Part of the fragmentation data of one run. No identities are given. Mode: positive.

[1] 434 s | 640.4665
{133.0783[297], 171.1373[1000], 172.1386[235], 177.1123[269], 227.1963[874], 247.2155[210], 255.1720[179], 255.2296[518], 269.2188[384], 269.2504[188], 271.1542[179], 325.2054[995], 326.2003[210], 337.0558[196], 337.0769[246], 401.0552[185], 595.4586[297], 610.4650[204], 623.4156[241], 637.4109[185], 637.4660[241], 640.4659[639]}

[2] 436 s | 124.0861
{124.0630[280], 124.0894[1000], 124.3838[70]}

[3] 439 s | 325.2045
{97.1052[207], 98.9660[93], 98.9837[400], 99.0095[24], 167.1469[87], 169.0767[87], 172.1374[107], 179.1379[80], 193.2001[126], 199.1623[156], 214.1808[104], 223.2035[81], 229.1983[104], 236.2167[44], 264.1691[74], 289.2510[69], 307.3066[87], 308.2655[70], 309.2732[98], 313.1184[28], 323.1779[74], 325.2064[1000]}

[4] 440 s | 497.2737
{107.0845[147], 133.0841[147], 161.1359[145], 163.1307[177], 165.1298[166], 177.1783[169], 189.1472[164], 201.1564[174], 203.2034[150], 219.2096[188], 230.2017[169], 247.1535[198], 248.1789[182], 283.2589[174], 311.2607[164], 385.1390[311], 437.3373[587], 438.3341[161], 441.2058[244], 495.2607[509], 495.3427[177], 497.2741[1000]}

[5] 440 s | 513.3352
{102.0713[8], 110.0925[7], 115.0164[9], 161.0959[7], 163.1521[6], 167.1487[6], 183.1019[6], 187.1028[5], 211.1090[6], 227.1568[7], 239.2382[6], 255.2231[6], 283.2636[29], 284.0847[6], 369.2204[10], 394.2975[6], 475.4012[8], 495.3668[6], 510.3012[9], 510.3691[15], 511.3769[12], 513.3365[1000]}

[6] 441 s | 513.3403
{111.0477[7], 211.1255[8], 227.2027[15], 228.2045[10], 255.2169[9], 256.2598[11], 259.0650[11], 259.1175[7], 283.2576[51], 284.2500[10], 284.2752[11], 289.1670[8], 343.1947[8], 369.2351[11], 391.0844[9], 425.2206[7], 441.2834[11], 442.2927[7], 455.3594[6], 477.3867[8], 511.2946[9], 513.3388[1000]}

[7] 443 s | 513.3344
{143.0800[47], 159.1248[50], 167.1085[41], 177.1622[57], 199.1677[38], 227.2164[40], 228.1978[41], 241.1652[54], 259.0874[47], 263.0819[48], 283.2827[51], 284.2604[38], 307.2621[41], 309.2662[46], 337.1635[47], 365.1685[40], 441.2852[150], 442.2833[65], 494.3954[39], 510.3687[55], 511.2874[49], 513.3375[1000]}

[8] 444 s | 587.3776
{95.0736[80], 171.1029[85], 211.1397[70], 238.1182[91], 244.2307[73], 267.0418[71], 268.0263[91], 295.1164[74], 300.9952[93], 305.1903[83], 333.2092[90], 383.3733[80], 412.3782[108], 439.2056[82], 568.4638[80], 584.4268[83], 585.1877[90], 585.3068[167], 585.3489[90], 585.3896[187], 585.4310[153], 587.3793[1000]}

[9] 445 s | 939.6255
{177.0984[47], 211.1330[81], 255.2260[48], 259.0424[88], 283.2668[82], 284.2581[46], 315.0916[81], 321.2410[48], 369.1057[50], 385.2550[57], 414.3631[52], 425.1430[55], 499.2322[84], 523.2816[49], 527.2377[74], 601.1462[49], 601.3149[774], 602.3096[148], 683.3728[53], 936.6396[46], 937.5324[62], 939.6129[1000]}

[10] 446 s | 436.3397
{97.0336[27], 110.1073[31], 163.1489[95], 169.1255[34], 175.1107[32], 189.1671[30], 191.1746[29], 202.0542[33], 203.1827[96], 204.1920[28], 214.1644[26], 215.1892[32], 247.1595[28], 251.1581[26], 283.2557[123], 284.2667[58], 351.3069[25], 384.2566[31], 400.3290[37], 409.3409[36], 417.3202[25], 436.3383[1000]}

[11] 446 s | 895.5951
{189.0940[42], 204.0951[29], 227.1979[53], 233.1281[27], 255.2398[24], 259.1513[27], 284.2668[39], 315.1562[24], 320.2746[25], 351.2554[31], 369.1681[24], 426.3341[25], 481.2764[88], 482.2578[42], 509.3000[24], 530.2540[28], 601.3102[57], 891.5984[27], 891.6384[44], 892.3547[24], 892.5106[42], 895.5921[1000]}

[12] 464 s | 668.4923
{107.0888[54], 143.1078[77], 171.1386[971], 172.1401[127], 199.1302[118], 199.1683[796], 200.1736[297], 227.1615[61], 227.2022[270], 231.1549[45], 283.1860[57], 283.2575[82], 297.2710[96], 298.2869[57], 303.1896[66], 329.1826[55], 337.0816[45], 371.2730[45], 401.1063[49], 515.4157[54], 666.4834[75], 668.4922[1000]}

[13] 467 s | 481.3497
{109.0989[25], 115.0699[37], 140.0719[37], 168.0693[30], 173.1076[57], 181.0434[40], 185.0811[52], 191.0480[34], 208.1047[26], 227.1322[29], 227.2197[41], 233.0615[39], 283.2630[29], 297.2403[26], 306.1648[30], 309.2425[38], 317.3050[41], 425.3360[29], 425.4628[46], 476.0095[28], 479.2526[39], 481.3460[1000]}

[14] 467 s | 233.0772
{233.0368[131], 233.0772[1000], 233.1501[73]}

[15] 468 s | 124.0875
{123.1390[77], 124.0698[127], 124.0893[1000]}

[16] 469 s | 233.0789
{175.0787[55], 189.1135[51], 233.0827[1000]}

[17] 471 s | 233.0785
{179.1081[69], 187.0754[51], 233.0802[1000]}

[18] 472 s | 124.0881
{106.2785[107], 124.0854[1000]}

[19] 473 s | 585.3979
{208.9901[233], 209.0882[278], 225.1122[233], 233.1067[216], 237.0009[347], 254.9804[253], 255.0149[220], 256.2523[249], 283.2654[1000], 308.1577[290], 311.0813[224], 328.0770[286], 339.1237[228], 348.1561[224], 383.1080[237], 399.3293[245], 426.3323[253], 513.3432[416], 582.4134[237], 583.3250[367], 583.3780[555], 583.4471[241]}

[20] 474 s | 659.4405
{175.1355[70], 177.1111[45], 228.2111[43], 233.0641[68], 239.1651[48], 259.0628[59], 280.1725[37], 283.2563[37], 284.2744[37], 301.2062[41], 359.1665[36], 359.2796[46], 379.3061[36], 411.3498[38], 427.2892[38], 497.3119[41], 613.4163[39], 656.3837[45], 656.4919[54], 657.4246[193], 657.4672[203], 659.4317[1000]}

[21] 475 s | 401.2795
{161.1207[17], 250.1432[14], 261.1271[33], 297.2629[31], 327.2032[16], 327.2790[33], 357.2868[16], 372.2939[18], 383.3549[8], 399.2701[51], 399.3145[111], 399.3601[33], 401.2757[1000]}

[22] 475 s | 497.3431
{121.1032[23], 162.1395[14], 163.1534[12], 171.1416[14], 172.1408[23], 189.1648[18], 191.1547[31], 191.1815[138], 193.1225[11], 197.0894[11], 201.1617[21], 203.1769[85], 217.1851[19], 221.1944[32], 247.1545[13], 249.1865[41], 311.2827[14], 439.3592[214], 440.3663[67], 495.3389[11], 495.3845[15], 497.3452[1000]}

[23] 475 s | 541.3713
{115.1149[92], 150.1426[61], 157.1195[56], 187.1358[54], 211.1305[47], 212.1478[48], 217.2007[42], 223.1275[72], 231.0667[66], 237.1233[44], 283.2609[80], 284.2561[66], 313.2736[44], 320.2956[65], 469.2910[46], 483.0056[55], 489.3325[54], 505.4160[44], 538.3482[71], 539.3287[89], 539.3628[130], 541.3682[1000]}

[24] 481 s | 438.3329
{80.9759[135], 98.9822[1000], 165.1650[99], 179.0740[97], 189.1645[178], 191.1804[295], 205.1772[103], 215.1757[105], 221.1900[101], 239.1360[400], 243.2181[115], 249.1816[129], 269.1853[119], 289.2891[129], 301.2158[145], 379.2044[93], 379.2847[190], 380.2429[129], 380.3031[156], 419.2006[113], 421.2840[99], 423.3026[137]}

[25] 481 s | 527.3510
{95.0529[477], 113.0546[458], 153.0803[314], 161.1297[523], 187.1338[451], 189.1571[386], 190.1673[340], 195.0416[373], 225.1442[340], 226.1765[340], 227.1875[797], 227.2056[451], 244.2013[373], 249.1848[418], 253.1894[307], 261.7601[320], 325.1249[320], 409.3369[327], 485.3306[405], 507.3516[438], 524.3932[373], 525.3635[1000]}

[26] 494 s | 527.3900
{144.0545[57], 170.1570[39], 193.0688[38], 226.2096[60], 234.0594[51], 242.9878[16], 283.2642[29], 341.3108[25], 346.2180[35], 395.2070[25], 398.3969[56], 427.2667[36], 467.3926[33], 469.3305[35], 491.3047[35], 523.6241[26], 524.3564[33], 524.4018[62], 524.5880[29], 524.8611[33], 525.3834[49], 527.3885[1000]}

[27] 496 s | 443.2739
{123.1210[73], 145.0631[96], 151.1381[55], 175.1108[93], 198.1637[100], 233.1803[67], 235.1487[69], 255.2505[73], 256.2391[89], 261.1133[56], 269.1747[49], 277.1528[58], 341.2543[76], 365.2488[73], 382.3023[62], 389.1850[58], 393.2897[63], 400.3769[53], 401.2882[267], 428.3344[62], 441.3392[202], 443.2776[1000]}

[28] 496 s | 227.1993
{110.1374[172], 127.0978[656], 173.1273[938], 175.9619[1000]}

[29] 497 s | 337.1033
{135.1019[893], 157.0995[1000], 201.1640[936]}

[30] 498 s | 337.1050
{153.0915[71], 183.1135[51], 237.1526[81], 238.0826[57], 253.1464[101], 253.1931[48], 255.1904[84], 265.1898[88], 281.2357[76], 335.2238[44], 337.1095[1000]}

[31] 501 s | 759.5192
{98.9830[44], 109.1069[16], 124.0838[15], 164.0618[16], 225.1733[18], 227.2066[34], 239.1535[15], 255.2068[27], 259.1165[16], 283.2211[17], 283.2780[17], 331.0875[14], 337.2430[16], 379.1708[14], 379.2965[93], 551.4000[15], 755.4812[16], 756.4383[30], 756.5351[159], 757.5003[121], 757.5438[145], 759.5206[1000]}

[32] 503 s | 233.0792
{231.4001[40], 233.0828[1000]}

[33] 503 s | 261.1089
{93.0707[1000], 201.1233[754]}

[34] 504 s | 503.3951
{124.0903[55], 171.1370[1000], 172.1410[122], 174.0888[47], 199.1696[151], 221.1558[54], 227.2014[749], 228.1978[274], 231.1336[63], 242.1956[50], 249.1593[66], 349.2772[40], 501.2898[63]}

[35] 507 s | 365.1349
{97.0998[86], 98.9723[51], 112.9375[31], 125.1041[95], 197.1323[78], 229.1548[79], 243.1002[56], 249.1684[79], 254.1403[96], 264.1821[56], 349.3045[62], 363.2451[58], 363.2987[40], 365.1300[1000]}

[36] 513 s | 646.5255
{85.1055[84], 170.1060[66], 170.1518[471], 184.0742[69], 198.1767[97], 203.1133[72], 226.2193[1000], 227.1975[443], 228.2040[146], 269.2397[74], 282.1833[89], 282.2581[70], 282.2814[162], 296.2231[68], 338.2105[81], 371.3328[71], 418.3122[64], 452.4144[70], 465.3733[116], 643.4566[95], 643.4874[136], 646.5252[467]}

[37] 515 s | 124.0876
{123.0603[159], 124.0678[197], 124.0885[1000]}

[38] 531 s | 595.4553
{133.0921[49], 179.1001[51], 213.1625[39], 227.1935[65], 227.2120[49], 229.1080[32], 233.1824[52], 238.1392[37], 255.1389[58], 293.1654[43], 309.1810[31], 313.2006[120], 315.2214[49], 409.3477[39], 446.2325[35], 453.3708[49], 566.4188[33], 575.4717[36], 577.4456[34], 592.4999[36], 593.4498[141], 595.4505[1000]}

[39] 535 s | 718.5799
{171.1377[125], 198.1800[338], 199.1422[105], 226.1570[125], 226.2123[598], 227.2157[133], 254.2455[1000], 255.2355[295], 262.2365[115], 266.2726[105], 282.2734[354], 313.2748[104], 358.2686[146], 403.3335[127], 406.9583[98], 412.3535[135], 455.3120[100], 508.3743[113], 524.4607[197], 571.3734[100], 716.5137[164], 718.5886[500]}

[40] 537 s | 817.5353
{184.0856[64], 189.1638[57], 222.1301[59], 227.2025[1000], 228.2018[94], 255.2303[463], 256.2245[153], 283.2664[474], 307.2534[78], 309.2874[152], 311.2945[630], 312.2863[89], 359.2764[67], 443.0796[87], 444.3878[78], 447.2646[64], 668.8629[77], 757.4875[101], 757.5412[116], 758.5543[109], 815.5427[118], 815.5902[96]}

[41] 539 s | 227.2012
{176.8836[61], 227.2016[1000]}

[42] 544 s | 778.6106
{171.1380[531], 172.1394[65], 199.1695[84], 227.2004[1000], 228.2018[114], 255.2333[340], 256.2387[111], 283.2613[338], 284.2607[48], 309.2790[415], 311.2948[300], 312.2946[64]}

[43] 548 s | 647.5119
{115.1124[87], 117.0926[58], 171.1384[134], 173.1530[142], 175.1317[77], 199.1695[46], 227.2002[1000], 228.2052[145], 233.1691[53], 255.2300[86], 283.2636[56]}

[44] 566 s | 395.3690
{85.1025[1000], 133.1058[532], 161.1426[697], 192.1557[506], 209.1117[392], 243.1988[646], 247.1766[684], 255.2042[583], 272.0406[659], 275.2818[418], 287.2668[418], 288.2883[392], 305.2230[418], 378.3016[430], 393.2135[342]}

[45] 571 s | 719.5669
{101.0942[56], 115.1102[232], 117.0941[88], 171.1376[77], 172.1499[45], 173.1519[259], 199.1678[336], 227.2001[1000], 228.2031[245], 231.1989[169], 233.1535[47], 233.1784[89], 255.2328[757], 256.2354[193], 281.2448[60], 283.2610[76], 309.2131[51], 309.2847[120], 310.2776[69], 311.2950[117], 411.3538[46], 717.4862[95]}

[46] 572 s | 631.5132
{171.1400[46], 199.1689[62], 227.1989[1000], 228.2020[205], 255.2312[895], 256.2330[136], 283.2648[105], 311.2970[50]}

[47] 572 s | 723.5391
{163.1328[34], 173.1478[62], 227.1391[34], 227.2005[301], 228.2022[180], 229.1948[42], 231.1916[58], 249.2129[37], 255.2258[229], 256.2335[207], 283.2558[41], 284.2342[40], 311.2847[34], 347.2641[34], 371.2442[37], 412.3775[55], 439.2165[33], 451.3350[36], 526.3796[39], 720.5859[60], 721.4747[37], 723.5322[1000]}

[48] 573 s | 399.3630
{97.0700[74], 105.0749[73], 109.0606[62], 109.1059[74], 111.0762[62], 123.1059[109], 133.0938[69], 163.0929[60], 177.1309[69], 201.1413[76], 213.1645[64], 233.2343[54], 276.2474[47], 287.1862[48], 301.2455[60], 303.3069[81], 315.3015[62], 327.2967[47], 340.1068[68], 381.3652[59], 397.3651[48], 399.3647[1000]}

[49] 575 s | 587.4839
{98.9899[40], 124.0944[48], 171.1501[43], 199.1708[125], 227.1575[55], 227.2007[841], 228.1966[94], 255.2305[1000], 256.2340[184], 283.2591[54], 387.3123[49], 463.3973[107], 464.3967[44]}

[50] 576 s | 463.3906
{98.9855[1000], 123.0862[49], 164.0713[59], 211.1102[253], 239.1375[66], 263.1680[53], 323.2119[171], 323.2587[72], 324.2397[59], 351.2462[55], 351.2693[104], 352.2659[70], 463.3881[199]}

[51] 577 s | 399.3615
{105.0713[126], 107.0861[137], 149.1168[99], 163.1070[110], 163.1362[159], 165.1566[134], 177.1116[126], 201.1669[188], 303.2890[142], 337.1104[59], 345.2139[191], 397.2990[183], 397.3716[99], 399.3625[1000]}

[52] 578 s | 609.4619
{95.0839[640], 109.0672[760], 111.0378[840], 117.0622[653], 121.0951[320], 147.1156[493], 159.1263[533], 201.1343[986], 273.2807[240], 284.0963[267], 289.8319[280], 298.2036[706], 321.2515[467], 389.2399[1000], 399.2907[773], 409.2258[373], 411.2813[307], 411.3659[253], 514.4163[653]}

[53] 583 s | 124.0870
{87.9615[30], 124.0889[1000]}

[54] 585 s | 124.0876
{83.0603[119], 124.0853[1000]}

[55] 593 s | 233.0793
{190.8981[141], 233.0813[1000]}

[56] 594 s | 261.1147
{228.1472[76], 228.8986[129], 261.1128[1000]}

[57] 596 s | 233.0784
{190.8965[58], 233.0820[1000]}

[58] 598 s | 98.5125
{74.9364[400], 89.0022[987], 92.9521[775], 97.0035[1000]}

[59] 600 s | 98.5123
{87.0082[1000], 90.0090[682], 90.9401[376], 96.0045[247]}

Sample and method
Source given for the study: environmental samples
MS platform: maXis
Setting: temperate forest facility
Method: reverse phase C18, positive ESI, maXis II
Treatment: cadaver decomposition
Material: soil swab near human cadaver
Study: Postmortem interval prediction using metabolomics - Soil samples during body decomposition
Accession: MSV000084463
